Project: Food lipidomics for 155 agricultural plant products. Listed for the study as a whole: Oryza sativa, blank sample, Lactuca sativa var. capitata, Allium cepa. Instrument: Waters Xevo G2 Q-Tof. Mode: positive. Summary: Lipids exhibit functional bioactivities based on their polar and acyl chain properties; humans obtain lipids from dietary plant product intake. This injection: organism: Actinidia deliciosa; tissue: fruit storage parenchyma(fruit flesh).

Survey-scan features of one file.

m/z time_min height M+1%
1008.901 9.77 1.1e3 83
170.132 9.77 1.4e3 -
906.845 9.77 5.2e3 69
391.281 9.77 1.2e3 -
391.284 9.78 1.3e3 -
948.893 9.78 1.1e3 44
982.875 9.80 2.2e3 75
1376.300 9.80 1.5e3 -
696.667 9.81 2.2e3 -
958.874 9.81 1.4e3 -
1375.303 9.82 1.6e3 -
1377.317 9.82 1.2e3 -
932.860 9.83 4.5e3 74
391.286 9.83 1.1e3 -
696.663 9.84 2.8e3 59
397.382 9.85 4.3e3 32
1375.284 9.85 1.6e3 83
960.886 9.85 1.0e3 -
959.865 9.86 2.0e3 -
1376.311 9.87 1.0e3 -
959.898 9.89 1.3e3 -
391.282 9.93 1.3e3 -
985.896 9.97 1.7e3 -
985.880 9.97 1.0e3 -
170.130 9.99 1.3e3 -
391.283 10.03 1.3e3 -
985.903 10.07 1.3e3 -
958.877 10.08 1.9e3 -
959.886 10.09 1.1e3 -
985.909 10.11 1.3e3 -
984.892 10.13 3.1e3 52
984.890 10.15 2.1e3 -
147.931 10.18 1.1e3 -
987.911 10.32 1.3e3 -
391.276 10.34 1.2e3 -
170.131 10.37 1.0e3 -
169.135 10.40 1.1e3 -
169.135 10.56 1.0e3 -
391.283 10.69 1.5e3 -
170.130 10.90 1.3e3 -
391.286 10.94 1.1e3 -
149.022 11.03 1.1e3 -
391.289 11.05 1.3e3 -
170.128 11.09 1.2e3 -
391.283 11.10 1.5e3 -
147.932 11.23 1.1e3 -
170.128 11.44 1.1e3 -
147.932 11.61 1.2e3 -
170.130 11.65 1.1e3 -
391.283 11.66 1.5e3 -
391.285 11.69 1.3e3 -
391.284 11.83 2.0e3 -
391.281 11.95 1.1e3 -
169.134 11.98 1.3e3 -
169.133 12.27 1.3e3 -
391.281 12.30 1.1e3 -
170.129 12.36 1.1e3 -
391.281 12.40 1.5e3 -
149.023 12.43 1.1e3 -
391.285 12.45 1.5e3 -
169.131 12.55 1.0e3 -
890.723 12.78 5.6e3 -
215.017 12.94 1.2e3 -
147.930 13.30 1.5e3 -
144.983 13.62 1.7e3 -
144.983 13.81 1.3e3 -
144.982 14.18 1.1e3 -
144.982 14.45 1.1e3 -
